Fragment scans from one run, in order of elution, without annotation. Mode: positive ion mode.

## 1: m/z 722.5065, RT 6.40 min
peak_mz <- c(133.0875, 177.1248, 181.1007, 184.0727, 247.2042, 263.1539, 330.2393, 357.2697, 358.1797, 365.1315, 379.1009, 379.1530, 379.2751, 380.1603, 408.1516, 424.3615, 425.1565, 511.8980, 637.3289, 705.4792, 706.4831, 722.5064)
i <- c(12, 8, 9, 8, 11, 8, 8, 8, 8, 15, 7, 23, 9, 8, 8, 7, 8, 8, 8, 37, 11, 100)

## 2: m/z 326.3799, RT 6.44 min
peak_mz <- c(105.0652, 109.0602, 123.0270, 183.0995, 185.0336, 237.1594, 267.0580, 267.2732, 270.2158, 271.2365, 276.9144, 283.2665, 285.2770, 285.3215, 289.2170, 303.1634, 304.2895, 305.1329, 309.2491, 326.3773)
i <- c(6, 8, 7, 6, 7, 8, 8, 7, 9, 7, 8, 6, 18, 6, 6, 7, 6, 6, 6, 100)

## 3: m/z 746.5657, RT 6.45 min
peak_mz <- c(184.0747, 211.1051, 254.1401, 265.1639, 271.1938, 273.1684, 291.2357, 315.2842, 328.8820, 391.2791, 430.2756, 445.2006, 471.2105, 576.3116, 615.9821, 707.4943, 727.5204, 729.5255, 730.5248, 731.5679, 744.5430, 746.5596)
i <- c(9, 8, 8, 12, 9, 8, 8, 8, 8, 8, 8, 8, 9, 8, 8, 8, 11, 12, 8, 9, 24, 100)

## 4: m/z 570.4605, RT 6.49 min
peak_mz <- c(114.1322, 133.0869, 177.1101, 181.1917, 221.1392, 312.2380, 315.2941, 323.8429, 339.1069, 343.2642, 371.2226, 372.2334, 413.7267, 519.3247, 538.3399, 551.4146, 552.4136, 553.4319, 554.4343, 555.4351, 568.4402, 570.4552)
i <- c(4, 7, 10, 7, 5, 4, 5, 5, 4, 4, 8, 7, 5, 4, 6, 14, 5, 23, 13, 10, 15, 100)

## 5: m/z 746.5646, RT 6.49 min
peak_mz <- c(91.0520, 105.0672, 157.1242, 184.0721, 221.1365, 265.1639, 272.2624, 368.2513, 418.1100, 463.0975, 483.3642, 526.2255, 545.2355, 546.2945, 600.9166, 627.3994, 705.2225, 705.9355, 729.5428, 730.5474, 744.5463, 746.5634)
i <- c(8, 9, 9, 9, 13, 12, 8, 9, 10, 9, 10, 9, 8, 10, 10, 9, 11, 11, 24, 9, 28, 100)

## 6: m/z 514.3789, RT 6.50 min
peak_mz <- c(124.0812, 127.1205, 133.0885, 271.2725, 276.1539, 342.1931, 414.7637, 415.2702, 417.2454, 429.3208, 431.3204, 452.8264, 505.8619, 506.3628, 506.8652, 508.3408, 508.8354, 509.3469, 512.0172, 512.3250, 512.8206, 514.3762)
i <- c(6, 7, 16, 6, 9, 6, 9, 7, 9, 8, 6, 7, 60, 32, 11, 13, 13, 10, 7, 21, 13, 100)

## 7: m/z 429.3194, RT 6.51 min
peak_mz <- c(119.9741, 133.0846, 135.1152, 145.0273, 155.0971, 157.1042, 164.1086, 167.0045, 175.0962, 177.1100, 208.0560, 215.0600, 264.1902, 274.1848, 276.1505, 287.2658, 301.7179, 393.3464, 393.3560, 411.3566, 427.2687, 429.3182)
i <- c(5, 7, 5, 5, 6, 5, 5, 5, 5, 5, 5, 5, 5, 5, 5, 6, 5, 6, 9, 7, 6, 100)

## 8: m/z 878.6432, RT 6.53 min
peak_mz <- c(114.1045, 127.1473, 131.0713, 133.0844, 198.1339, 221.1390, 373.1816, 401.3322, 491.3963, 563.1942, 567.4014, 631.3093, 680.4687, 701.7888, 816.5919, 844.3340, 861.6068, 862.6021, 869.5293, 870.4852, 876.6122, 878.6417)
i <- c(3, 2, 2, 3, 3, 4, 3, 3, 4, 2, 2, 3, 3, 3, 3, 3, 8, 3, 3, 3, 3, 100)

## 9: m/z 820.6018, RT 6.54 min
peak_mz <- c(97.0988, 133.0875, 156.0767, 177.1119, 221.0108, 249.1192, 257.2453, 301.2756, 315.1749, 327.2040, 509.9070, 657.2432, 690.8763, 751.5192, 803.5708, 804.5699, 805.5729, 817.5885, 818.4792, 818.5556, 818.6038, 820.6003)
i <- c(2, 4, 2, 4, 2, 2, 3, 2, 2, 3, 2, 3, 2, 4, 10, 7, 3, 4, 4, 3, 8, 100)

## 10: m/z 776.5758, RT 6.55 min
peak_mz <- c(133.0860, 177.1116, 205.1429, 221.1372, 257.2485, 265.1683, 271.2666, 283.1786, 301.2780, 302.2742, 397.2436, 591.3556, 621.8685, 694.3036, 729.5206, 741.5128, 759.5467, 760.5405, 761.5590, 773.5593, 774.5599, 776.5735)
i <- c(6, 9, 3, 3, 3, 5, 2, 3, 2, 3, 3, 3, 2, 2, 2, 2, 21, 3, 4, 6, 4, 100)

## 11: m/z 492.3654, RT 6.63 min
peak_mz <- c(95.0874, 124.0789, 133.0863, 134.0886, 177.1107, 221.1351, 227.2285, 271.2647, 301.2672, 384.2343, 392.7472, 393.2499, 395.2208, 396.2364, 483.8495, 484.3525, 484.8533, 485.3583, 486.3262, 486.8287, 489.3181, 492.3636)
i <- c(5, 6, 16, 5, 11, 16, 5, 5, 5, 14, 19, 13, 14, 6, 90, 68, 13, 8, 53, 18, 11, 100)

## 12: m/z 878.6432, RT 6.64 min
peak_mz <- c(113.0578, 124.9975, 133.0849, 177.1140, 205.0869, 251.0874, 267.1683, 283.1458, 315.2820, 358.1831, 359.2112, 363.6942, 401.2964, 471.1888, 509.2515, 530.3013, 679.3998, 702.3209, 861.6107, 862.6124, 863.6243, 878.6404)
i <- c(1, 1, 2, 2, 1, 1, 1, 1, 2, 1, 1, 1, 1, 1, 1, 1, 1, 1, 4, 2, 1, 100)

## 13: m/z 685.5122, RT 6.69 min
peak_mz <- c(111.1158, 117.0910, 127.1496, 133.0859, 175.0970, 177.1126, 183.2108, 184.2125, 221.1389, 223.1511, 265.1624, 267.1766, 271.2615, 309.1882, 315.2895, 316.2960, 353.2162, 397.2378, 459.2815, 503.3056, 598.4626, 685.5087)
i <- c(8, 12, 7, 48, 11, 41, 6, 7, 44, 10, 17, 6, 17, 11, 23, 8, 7, 10, 10, 30, 7, 100)

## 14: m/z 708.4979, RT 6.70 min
peak_mz <- c(365.1350, 367.1377, 687.5143, 691.4332, 704.5425, 705.5430, 708.4936)
i <- c(5, 2, 2, 1, 4, 7, 100)

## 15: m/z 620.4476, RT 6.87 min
peak_mz <- c(163.0757, 165.0831, 177.1174, 181.0258, 191.0398, 197.0915, 207.0307, 269.1841, 321.2149, 337.0926, 345.2046, 367.1457, 368.3849, 382.7564, 389.2251, 445.7926, 450.7768, 458.2710, 489.4110, 617.4988, 618.4300, 620.4420)
i <- c(9, 4, 4, 4, 4, 4, 4, 4, 5, 4, 5, 4, 5, 5, 7, 4, 5, 5, 4, 8, 7, 100)

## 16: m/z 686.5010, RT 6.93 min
peak_mz <- c(125.0798, 146.0972, 177.1118, 183.1748, 183.2083, 251.0750, 255.2330, 256.2358, 257.2412, 271.2656, 283.1783, 315.2808, 337.1059, 347.2558, 351.3400, 352.4194, 355.2821, 383.1804, 387.3117, 441.2701, 669.4767, 686.5067)
i <- c(10, 10, 23, 9, 9, 10, 100, 33, 11, 15, 9, 14, 16, 10, 14, 10, 37, 13, 16, 11, 41, 85)

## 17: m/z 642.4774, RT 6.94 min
peak_mz <- c(107.0883, 133.0860, 155.1120, 203.1809, 221.1368, 255.2321, 256.2351, 265.1636, 278.2228, 311.2550, 325.2027, 337.1055, 365.1323, 388.3233, 428.3519, 459.2689, 459.3014, 507.2929, 579.4472, 625.4491, 627.4622, 642.4802)
i <- c(6, 9, 6, 6, 9, 100, 18, 7, 6, 6, 7, 12, 7, 7, 6, 10, 8, 9, 7, 32, 8, 68)

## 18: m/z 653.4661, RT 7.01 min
peak_mz <- c(102.0665, 133.0855, 146.0923, 167.1047, 177.1148, 213.8894, 293.1320, 311.2599, 337.1046, 338.1114, 339.1115, 365.1317, 366.1383, 407.0524, 449.2496, 463.2598, 549.3143, 629.4325, 633.3920, 645.4539, 647.9403, 653.4619)
i <- c(3, 6, 3, 3, 3, 3, 3, 5, 61, 11, 5, 10, 3, 3, 3, 4, 3, 3, 3, 5, 3, 100)

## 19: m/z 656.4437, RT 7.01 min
peak_mz <- c(123.0821, 133.0868, 177.1143, 193.0786, 210.1058, 221.1201, 333.1904, 338.9273, 349.2129, 365.1375, 412.3566, 429.2657, 481.2370, 621.5114, 621.9426, 641.4365, 644.9527, 653.4657, 653.9632, 654.0612, 654.4689, 656.4407)
i <- c(8, 11, 8, 8, 8, 8, 11, 8, 9, 15, 9, 8, 9, 8, 8, 10, 10, 83, 100, 8, 40, 68)

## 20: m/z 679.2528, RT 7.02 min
peak_mz <- c(123.1107, 145.1015, 155.1094, 185.0984, 253.1774, 283.2697, 293.2035, 337.1050, 338.1027, 338.7041, 339.1100, 365.1369, 366.1364, 367.1545, 409.2576, 445.2425, 499.3040, 669.4396, 670.1044, 676.3466, 676.4735, 677.4505)
i <- c(7, 8, 7, 7, 7, 8, 7, 98, 15, 7, 10, 100, 16, 10, 7, 7, 7, 7, 7, 7, 7, 15)

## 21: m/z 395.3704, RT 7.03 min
peak_mz <- c(105.0692, 117.0720, 119.0861, 125.1320, 129.0685, 131.0852, 133.0878, 145.1017, 147.1172, 159.1159, 173.1314, 177.1118, 185.1297, 195.1229, 196.1256, 199.1508, 201.1633, 255.2119, 377.3258, 378.3281, 379.3271, 395.3669)
i <- c(6, 4, 4, 4, 4, 8, 14, 11, 5, 6, 4, 9, 4, 52, 5, 5, 5, 5, 39, 7, 4, 100)

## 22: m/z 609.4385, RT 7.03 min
peak_mz <- c(105.0713, 111.0751, 133.0866, 146.0914, 163.0772, 177.1133, 209.0898, 221.1154, 232.0887, 237.1624, 264.1127, 295.2328, 367.1405, 369.1304, 395.3681, 396.3743, 447.3869, 600.9242, 601.4238, 601.9243, 603.9100, 609.4362)
i <- c(5, 5, 11, 5, 11, 7, 5, 5, 5, 5, 5, 6, 5, 7, 46, 6, 5, 8, 9, 9, 6, 100)

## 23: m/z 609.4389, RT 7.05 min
peak_mz <- c(117.0931, 133.0861, 163.0723, 168.1164, 191.1854, 213.1661, 221.1348, 245.1217, 255.2127, 260.2431, 273.2639, 297.2656, 337.1062, 377.2102, 395.3651, 396.3672, 411.3593, 600.9153, 601.4199, 601.9366, 607.3359, 609.4351)
i <- c(14, 12, 12, 7, 8, 7, 12, 10, 8, 7, 7, 7, 7, 10, 46, 24, 10, 13, 7, 10, 8, 100)

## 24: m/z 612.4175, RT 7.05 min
peak_mz <- c(110.1050, 124.0838, 125.0954, 133.0860, 159.1168, 243.2080, 262.2484, 319.2366, 337.0995, 395.3649, 396.3652, 397.3327, 408.3815, 411.3622, 531.3784, 600.9396, 603.9080, 609.4357, 609.9359, 610.3228, 610.4352, 612.4160)
i <- c(17, 18, 16, 29, 15, 16, 16, 16, 16, 100, 37, 24, 17, 29, 21, 23, 29, 85, 60, 16, 33, 94)

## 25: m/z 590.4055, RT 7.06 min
peak_mz <- c(133.0857, 177.1141, 199.1232, 221.1411, 265.1658, 333.1859, 337.1089, 338.1081, 377.2121, 573.7659, 578.9088, 579.4082, 579.9100, 580.4149, 581.3884, 581.8954, 582.8858, 587.4218, 587.9243, 588.3739, 588.4256, 590.4037)
i <- c(10, 9, 6, 7, 9, 10, 15, 6, 6, 6, 19, 22, 15, 12, 24, 7, 9, 64, 100, 8, 41, 86)

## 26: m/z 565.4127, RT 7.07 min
peak_mz <- c(102.0673, 117.0925, 133.0861, 144.0759, 177.1098, 311.2550, 333.1919, 359.1775, 419.2204, 421.2368, 458.7890, 487.3598, 524.1340, 548.8859, 556.9005, 557.3958, 557.8926, 558.3896, 559.3748, 559.8766, 562.4776, 565.4114)
i <- c(5, 4, 10, 7, 7, 3, 3, 3, 3, 3, 4, 6, 3, 3, 27, 16, 13, 5, 6, 4, 3, 100)

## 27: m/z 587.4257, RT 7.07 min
peak_mz <- c(102.0657, 133.0868, 141.0870, 178.0314, 195.0508, 199.0923, 301.7180, 306.2418, 311.2560, 333.1833, 361.7293, 377.2122, 411.3586, 422.7533, 509.3954, 551.3995, 578.9134, 579.4110, 579.9251, 581.3984, 582.3929, 587.4251)
i <- c(8, 10, 7, 7, 7, 7, 7, 7, 7, 10, 8, 13, 10, 8, 11, 8, 42, 28, 12, 12, 10, 100)

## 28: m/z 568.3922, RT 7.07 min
peak_mz <- c(102.0687, 133.0857, 177.1126, 289.1624, 295.6885, 337.1058, 397.2464, 419.2236, 457.3156, 458.7839, 459.2905, 487.3619, 556.8980, 557.3986, 557.8981, 559.3803, 559.8804, 560.3807, 565.4094, 565.9141, 566.4108, 568.3924)
i <- c(6, 12, 10, 7, 7, 6, 7, 7, 6, 9, 8, 10, 37, 33, 20, 11, 15, 7, 94, 83, 63, 100)

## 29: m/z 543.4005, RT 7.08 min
peak_mz <- c(117.0930, 124.0770, 133.0853, 134.0889, 177.1087, 199.1231, 289.1576, 317.7073, 318.2107, 333.1895, 510.0023, 524.4178, 526.8887, 527.3754, 534.8841, 534.9393, 535.3856, 535.8879, 537.3610, 537.8663, 540.4595, 543.3983)
i <- c(2, 3, 12, 2, 6, 3, 3, 3, 2, 2, 3, 2, 2, 2, 28, 2, 27, 9, 13, 5, 3, 100)

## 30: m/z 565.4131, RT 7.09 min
peak_mz <- c(115.0751, 133.0870, 177.1125, 216.1431, 265.1574, 296.1867, 365.1520, 377.2040, 458.7876, 469.3493, 482.4003, 487.3595, 507.4990, 519.3019, 524.3297, 556.8965, 557.3981, 557.8978, 559.8907, 561.0968, 563.3487, 565.4103)
i <- c(5, 10, 6, 5, 5, 6, 5, 7, 5, 8, 8, 8, 5, 5, 5, 27, 14, 9, 6, 6, 10, 100)

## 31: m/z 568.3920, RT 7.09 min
peak_mz <- c(111.1150, 124.0834, 141.1163, 144.0759, 165.0984, 217.0737, 273.6978, 284.2712, 307.2677, 364.1952, 383.1454, 487.3564, 502.8247, 535.3246, 556.9091, 557.3919, 559.8762, 563.3975, 565.4100, 565.9125, 566.4105, 568.3925)
i <- c(12, 13, 13, 12, 12, 14, 13, 12, 17, 17, 14, 19, 12, 19, 22, 21, 17, 12, 47, 40, 33, 100)

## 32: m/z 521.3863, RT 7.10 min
peak_mz <- c(133.0870, 177.1139, 221.1379, 285.2781, 295.6874, 329.3063, 374.2606, 397.2376, 406.7469, 414.7601, 415.2625, 504.3543, 504.8624, 512.8713, 513.3717, 513.8729, 514.3750, 515.3511, 515.8508, 516.3561, 518.3293, 521.3844)
i <- c(9, 3, 4, 5, 2, 3, 2, 2, 2, 7, 3, 3, 2, 45, 33, 11, 5, 27, 16, 3, 2, 100)

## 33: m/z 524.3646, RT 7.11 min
peak_mz <- c(133.0854, 155.0996, 177.1122, 221.1375, 276.1618, 286.2823, 377.2149, 414.7622, 417.2391, 507.3642, 512.8719, 513.3740, 513.8712, 514.3803, 515.3468, 515.8525, 516.3538, 516.8492, 521.3834, 521.8856, 522.3853, 524.3640)
i <- c(20, 7, 7, 14, 6, 10, 11, 8, 10, 7, 65, 52, 20, 7, 39, 38, 8, 8, 92, 91, 36, 100)

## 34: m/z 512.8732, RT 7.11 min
peak_mz <- c(133.0865, 177.1078, 243.1538, 265.1595, 269.2461, 270.2523, 317.7048, 327.7585, 330.2357, 349.7739, 406.2514, 414.7580, 415.2643, 417.2351, 429.3319, 504.3574, 504.8536, 509.8325, 510.3427, 511.2932, 511.3391, 512.8696)
i <- c(13, 19, 11, 10, 15, 10, 9, 13, 12, 10, 12, 11, 23, 13, 10, 15, 12, 13, 13, 13, 12, 100)

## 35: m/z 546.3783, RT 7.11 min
peak_mz <- c(124.0790, 133.0836, 144.0784, 155.1021, 177.1133, 254.1561, 337.1123, 421.2408, 428.2629, 439.2595, 512.8702, 534.8806, 535.3903, 535.8985, 536.2015, 536.4088, 537.3621, 537.8670, 543.3973, 543.9049, 544.4026, 546.3785)
i <- c(18, 29, 22, 18, 26, 20, 24, 20, 20, 20, 19, 44, 30, 48, 20, 18, 18, 48, 99, 75, 54, 100)

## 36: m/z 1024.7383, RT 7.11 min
peak_mz <- c(151.1118, 163.1067, 193.0843, 247.0930, 259.1697, 283.1728, 283.9831, 313.1979, 375.1318, 416.9886, 419.0984, 469.0294, 527.3389, 547.3638, 577.2956, 622.3398, 697.4560, 968.8966, 1007.6981, 1008.7184, 1021.6394, 1024.7311)
i <- c(5, 6, 8, 6, 7, 6, 6, 11, 6, 6, 6, 7, 6, 6, 7, 7, 6, 6, 7, 6, 6, 100)

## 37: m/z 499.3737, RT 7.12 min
peak_mz <- c(133.0863, 177.1109, 221.1365, 285.2766, 329.3051, 384.2296, 392.7482, 393.2477, 395.2259, 490.8584, 491.3615, 491.8621, 492.3635, 493.3352, 493.8361, 494.3481, 499.3715)
i <- c(11, 4, 3, 4, 3, 4, 6, 3, 5, 66, 36, 16, 8, 26, 12, 3, 100)

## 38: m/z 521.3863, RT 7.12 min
peak_mz <- c(102.0674, 123.1130, 124.0793, 133.0861, 221.1410, 222.0141, 242.2942, 333.1798, 365.1278, 414.7598, 483.3468, 490.8416, 512.8710, 513.3747, 513.5278, 513.8703, 514.3813, 515.3488, 515.8499, 516.3541, 518.2697, 521.3843)
i <- c(6, 5, 6, 13, 8, 5, 5, 5, 5, 7, 8, 10, 50, 30, 6, 11, 13, 25, 29, 7, 8, 100)

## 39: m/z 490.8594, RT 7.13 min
peak_mz <- c(133.0849, 144.0760, 151.1191, 177.1167, 221.1349, 241.2469, 265.1617, 269.2498, 285.2815, 295.6920, 309.1961, 327.7590, 384.2337, 384.7440, 392.7498, 393.2535, 395.2208, 469.3094, 482.3490, 482.8469, 488.3246, 490.8575)
i <- c(26, 9, 9, 14, 17, 19, 9, 17, 18, 9, 13, 15, 21, 13, 22, 21, 19, 9, 11, 27, 21, 100)

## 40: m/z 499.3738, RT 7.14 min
peak_mz <- c(94.0634, 177.0912, 177.1169, 196.0879, 276.1540, 295.7014, 328.1881, 468.8486, 479.3954, 482.3806, 483.3894, 487.3283, 490.8618, 491.3611, 491.8596, 492.3654, 493.3355, 493.8394, 496.4164, 497.3509, 497.4333, 499.3711)
i <- c(13, 11, 10, 9, 9, 9, 9, 12, 18, 45, 12, 9, 60, 52, 14, 13, 17, 14, 18, 11, 12, 100)

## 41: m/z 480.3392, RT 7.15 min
peak_mz <- c(133.0864, 177.1109, 188.1002, 210.1139, 265.1636, 329.2989, 362.2166, 370.7327, 373.2146, 437.2358, 468.8452, 469.3480, 469.8441, 470.3393, 470.8434, 471.3236, 471.8246, 472.3224, 477.3576, 477.8615, 478.3596, 480.3362)
i <- c(11, 18, 8, 11, 9, 10, 9, 11, 11, 8, 94, 69, 21, 8, 8, 100, 53, 26, 58, 76, 16, 98)

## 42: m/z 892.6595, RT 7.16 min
peak_mz <- c(131.0691, 133.0886, 177.1146, 221.1375, 283.1784, 285.2761, 329.3033, 573.3325, 791.5710, 795.5483, 875.6262, 876.6290, 888.5880, 889.0088, 892.6560)
i <- c(1, 1, 2, 1, 1, 1, 1, 1, 1, 1, 3, 2, 1, 1, 100)

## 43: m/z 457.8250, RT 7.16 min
peak_mz <- c(133.0858, 177.1122, 210.1201, 221.1380, 241.2518, 285.2793, 333.1914, 340.2082, 348.7241, 351.2014, 351.7056, 362.2258, 438.3178, 446.8318, 447.3328, 447.8335, 449.3101, 449.8127, 450.3109, 455.3466, 455.8503, 457.8225)
i <- c(18, 14, 8, 9, 8, 11, 10, 14, 14, 24, 12, 8, 8, 90, 52, 14, 73, 70, 14, 30, 19, 100)

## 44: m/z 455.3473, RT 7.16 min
peak_mz <- c(102.0673, 133.0861, 177.1110, 210.1165, 232.1301, 245.2263, 285.2755, 298.1713, 333.1872, 340.2106, 348.7228, 351.2010, 438.3256, 438.8191, 446.8320, 447.3320, 447.8365, 448.3386, 449.3084, 449.8122, 450.3170, 455.3441)
i <- c(4, 8, 6, 6, 7, 4, 5, 5, 6, 10, 13, 16, 4, 6, 100, 48, 16, 8, 54, 22, 10, 48)

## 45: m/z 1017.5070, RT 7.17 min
peak_mz <- c(101.0607, 105.0330, 163.1194, 163.1448, 177.0910, 201.1098, 237.1532, 259.1281, 283.1694, 385.1796, 477.2507, 487.1307, 545.2322, 599.2849, 638.1874, 748.9053, 750.4623, 832.8424, 896.6190, 1013.5513, 1013.6245, 1017.5051)
i <- c(10, 10, 9, 10, 15, 10, 9, 10, 9, 9, 9, 10, 10, 14, 10, 10, 9, 10, 9, 12, 12, 100)

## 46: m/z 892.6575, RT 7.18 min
peak_mz <- c(115.0559, 133.0843, 177.0909, 192.1074, 213.1225, 285.2811, 301.1415, 305.0043, 326.2840, 427.2057, 442.2438, 491.3305, 507.1810, 528.4032, 563.9875, 590.1209, 806.9678, 875.6273, 876.6206, 883.1259, 889.5639, 892.6592)
i <- c(2, 3, 3, 2, 3, 4, 3, 2, 3, 4, 3, 3, 3, 3, 3, 3, 3, 9, 4, 3, 3, 100)

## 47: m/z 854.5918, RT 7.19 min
peak_mz <- c(131.0714, 133.0845, 177.1094, 254.9618, 271.1153, 275.1998, 285.2845, 286.2827, 291.2357, 345.2414, 374.3273, 427.2703, 515.3631, 713.4885, 830.3884, 833.6055, 834.6134, 850.5147, 850.6348, 851.6344, 852.6417, 854.5887)
i <- c(2, 2, 2, 2, 2, 2, 2, 2, 2, 3, 2, 2, 2, 2, 2, 3, 4, 2, 11, 9, 5, 100)

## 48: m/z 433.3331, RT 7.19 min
peak_mz <- c(111.1171, 133.0872, 139.0750, 166.0927, 177.1104, 277.0963, 285.2427, 290.2492, 321.1150, 329.1871, 329.3087, 352.1721, 355.1681, 369.0452, 383.3279, 397.2975, 401.3373, 424.8181, 425.3169, 427.2957, 427.7961, 433.3305)
i <- c(10, 17, 10, 12, 14, 14, 11, 10, 13, 11, 11, 20, 10, 10, 20, 15, 11, 67, 28, 100, 28, 27)

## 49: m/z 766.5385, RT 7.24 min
peak_mz <- c(90.0644, 131.0920, 213.1604, 221.1410, 286.2728, 294.9290, 315.2174, 337.1095, 338.1228, 397.2485, 429.3608, 449.3138, 450.3158, 459.2633, 477.2205, 507.4096, 523.3425, 642.5398, 722.5352, 762.5901, 763.6012, 766.5366)
i <- c(5, 5, 5, 5, 6, 5, 5, 8, 5, 5, 5, 9, 7, 6, 5, 7, 5, 6, 5, 12, 7, 100)

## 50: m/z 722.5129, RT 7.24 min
peak_mz <- c(101.0608, 133.0845, 134.0888, 177.1160, 199.1204, 222.1474, 283.2646, 337.1049, 687.4684, 701.5314, 702.5378, 718.5606, 719.5679, 720.5685, 722.5095)
i <- c(1, 2, 2, 2, 2, 1, 1, 3, 2, 3, 3, 6, 4, 2, 100)

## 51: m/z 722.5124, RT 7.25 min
peak_mz <- c(111.0437, 133.0869, 189.0443, 215.9999, 259.1089, 277.1063, 315.1396, 338.1044, 365.1353, 377.3184, 637.0327, 680.0906, 701.5242, 702.5182, 714.5458, 718.5570, 718.6760, 719.5530, 720.4803, 720.5687, 720.9645, 722.5092)
i <- c(2, 3, 2, 2, 2, 2, 3, 2, 2, 3, 2, 3, 6, 5, 2, 8, 3, 9, 3, 3, 3, 100)

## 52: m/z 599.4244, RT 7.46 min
peak_mz <- c(123.0734, 133.0868, 141.1138, 255.0700, 300.1385, 305.9532, 309.2789, 310.2842, 311.2973, 319.1985, 331.1777, 336.7241, 337.2027, 365.1332, 477.3032, 573.7281, 591.4066, 593.4031, 595.8005, 596.4656, 597.4241, 599.4207)
i <- c(10, 17, 19, 10, 10, 10, 67, 20, 10, 11, 11, 11, 16, 24, 11, 14, 11, 15, 12, 10, 17, 100)

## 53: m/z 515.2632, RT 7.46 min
peak_mz <- c(99.1095, 122.0630, 123.0800, 133.0960, 135.0783, 139.9699, 142.9363, 177.0937, 187.1167, 224.1136, 228.2039, 233.1138, 235.1125, 243.1244, 257.1095, 283.0860, 372.2686, 395.2381, 471.3466, 475.0861, 513.3705, 515.2628)
i <- c(8, 7, 7, 7, 7, 8, 13, 7, 8, 7, 7, 7, 7, 7, 8, 7, 7, 8, 8, 7, 17, 100)

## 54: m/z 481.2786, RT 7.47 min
peak_mz <- c(91.0558, 133.0874, 139.0399, 141.1083, 143.0850, 156.0917, 189.1141, 223.1324, 230.1996, 237.1014, 237.1902, 246.1346, 252.9437, 283.2618, 377.3070, 397.1931, 425.7760, 461.3771, 466.3744, 470.7623, 478.3569, 481.2755)
i <- c(7, 7, 7, 7, 7, 7, 7, 8, 7, 7, 7, 7, 8, 9, 7, 7, 8, 11, 10, 8, 13, 100)

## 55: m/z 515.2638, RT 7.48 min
peak_mz <- c(123.1109, 135.1222, 142.9389, 145.0682, 171.0995, 232.1253, 235.1278, 244.8014, 249.1414, 301.2419, 309.2835, 313.1770, 323.9683, 333.8917, 353.2302, 370.2076, 378.2500, 413.1044, 461.3708, 481.3452, 513.3506, 515.2621)
i <- c(4, 5, 6, 3, 3, 4, 4, 3, 5, 4, 6, 4, 4, 4, 4, 4, 4, 4, 3, 7, 10, 100)

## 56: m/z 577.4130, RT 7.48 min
peak_mz <- c(124.0370, 135.1199, 209.1187, 250.1435, 261.1080, 307.1903, 309.2762, 310.2783, 311.2820, 325.2004, 337.1008, 349.1539, 416.7413, 471.8630, 496.4477, 560.7111, 568.8892, 569.4057, 569.9006, 571.3780, 571.4113, 577.4094)
i <- c(9, 9, 9, 9, 13, 11, 79, 52, 13, 13, 15, 10, 10, 9, 10, 10, 16, 14, 14, 17, 12, 100)

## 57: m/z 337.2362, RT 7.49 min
peak_mz <- c(105.0388, 109.1039, 118.0504, 149.0248, 151.1486, 203.0876, 214.1399, 217.1940, 248.0881, 252.1981, 254.1452, 257.2339, 258.1595, 281.9198, 282.3205, 320.7627, 335.2482, 337.2350)
i <- c(1, 1, 1, 1, 1, 1, 1, 1, 1, 1, 1, 1, 2, 1, 1, 1, 1, 100)

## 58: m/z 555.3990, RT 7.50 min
peak_mz <- c(179.1077, 206.2249, 209.1216, 252.1728, 261.0330, 289.2038, 309.2796, 310.2838, 311.2796, 331.2231, 384.7860, 393.2077, 436.6634, 515.2553, 546.8812, 547.3855, 547.8904, 549.3643, 549.8650, 553.2858, 553.3779, 555.3989)
i <- c(6, 6, 7, 8, 7, 7, 100, 30, 8, 7, 6, 10, 7, 6, 26, 20, 10, 11, 8, 7, 7, 78)

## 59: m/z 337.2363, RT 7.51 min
peak_mz <- c(111.1171, 124.9954, 168.9942, 203.1102, 233.1411, 274.1818, 279.2121, 291.7791, 293.2219, 306.2812, 323.2529, 332.2261, 335.2231, 335.2644, 337.2346)
i <- c(1, 2, 2, 1, 1, 1, 2, 1, 1, 1, 2, 1, 1, 1, 100)

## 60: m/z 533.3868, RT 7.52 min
peak_mz <- c(117.0695, 141.1131, 247.2432, 309.2781, 310.2815, 321.2374, 349.1815, 393.2038, 435.3665, 452.3956, 453.3982, 457.3511, 513.4136, 524.8719, 525.3718, 525.8731, 526.3913, 527.3459, 527.8501, 528.3425, 531.3682, 533.3812)
i <- c(8, 8, 8, 100, 29, 7, 8, 7, 19, 47, 19, 49, 6, 28, 27, 14, 6, 13, 11, 10, 11, 64)

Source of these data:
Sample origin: Homo sapiens
Mass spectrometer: maXis
Material: skin swab
Project: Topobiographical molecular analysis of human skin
